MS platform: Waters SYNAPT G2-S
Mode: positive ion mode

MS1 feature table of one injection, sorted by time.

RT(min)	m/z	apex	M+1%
17.33	519.322	6.6e2	-
17.36	316.276	1.8e3	-
17.37	631.490	1.1e4	29
17.37	414.217	7.7e3	19
17.37	338.231	5.2e3	17
17.37	279.157	3.5e3	-
17.37	492.843	9.0e2	47
17.37	572.205	8.8e2	-
17.37	155.144	8.1e2	-
17.38	316.249	7.6e5	17
17.38	257.176	8.9e3	12
17.38	85.029	3.3e3	7
17.38	355.144	8.1e2	-
17.39	496.220	9.0e2	21
17.40	789.514	1.1e3	-
17.40	744.507	6.5e2	-
17.40	663.447	9.9e2	-
17.40	633.394	8.5e2	-
17.40	507.321	6.8e2	-
17.41	588.380	1.2e3	45
17.41	633.389	9.4e2	-
17.42	450.344	1.1e3	-
17.42	519.320	8.0e2	-
17.43	550.334	9.8e2	-
17.43	463.248	6.5e2	-
17.46	332.227	1.4e3	18
17.48	388.755	6.8e2	-
17.50	351.195	9.5e2	-
17.50	478.269	6.2e2	-
17.51	432.253	2.2e3	-
17.51	374.940	1.3e3	-
17.51	396.262	6.9e2	31
17.51	452.320	9.2e2	-
17.53	374.758	7.6e2	-
17.53	332.729	6.2e2	-
17.54	158.013	1.2e3	-
17.54	388.254	1.3e3	-
17.54	443.298	8.2e2	-
17.56	338.969	1.4e3	-
17.56	373.258	8.8e2	-
17.56	434.240	6.8e2	-
17.56	450.819	9.3e2	-
17.56	463.247	9.3e2	30
17.56	564.349	6.2e2	-
17.57	374.258	9.6e2	-
17.58	414.955	1.0e3	-
17.58	433.258	6.6e2	-
17.59	563.347	1.5e3	-
17.60	477.263	2.5e3	-
17.60	466.316	7.6e2	-
17.62	463.251	6.3e2	-
17.62	433.237	2.4e3	-
17.65	317.199	6.8e2	-
17.72	550.337	8.5e2	-
17.73	426.405	6.8e2	-
17.73	257.969	6.5e2	-
17.73	452.322	6.9e2	69
17.74	478.266	9.2e2	-
17.75	372.756	1.4e3	38
17.75	309.326	6.6e2	-
17.76	240.987	8.3e2	-
17.77	463.250	7.1e2	-
17.79	450.345	1.1e3	-
17.81	550.315	6.2e2	-
17.82	434.243	8.5e2	-
17.82	564.346	6.3e2	-
17.82	551.386	6.1e2	72
17.84	550.325	6.2e2	-
17.89	478.266	7.0e2	-
17.89	396.263	7.9e2	-
17.89	372.753	1.1e3	-
17.91	434.238	9.1e2	-
17.95	158.997	2.0e3	-
17.95	564.340	6.3e2	-
17.96	450.819	1.3e3	-
17.99	487.324	7.8e2	-
18.01	348.326	8.2e2	36
18.02	466.318	7.2e2	-
18.03	490.412	8.0e2	-
18.03	463.247	7.9e2	26
18.03	482.370	7.8e2	27
18.08	434.241	8.5e2	-
18.10	374.939	7.9e2	-
18.11	373.257	8.6e2	-
18.12	451.320	7.1e2	-
18.12	381.287	1.6e3	-
18.13	550.333	9.5e2	-
18.15	395.765	1.1e3	-
18.19	332.727	7.3e2	-
18.19	452.319	7.5e2	-
18.21	327.078	6.2e2	-
18.23	332.227	1.0e3	-
18.27	396.263	7.4e2	-
18.27	450.819	1.2e3	-
18.28	434.238	8.8e2	-
18.29	490.412	7.3e2	-
18.31	550.335	7.6e2	-
18.32	373.257	9.8e2	-
18.32	519.321	6.9e2	-
18.33	452.320	6.9e2	-
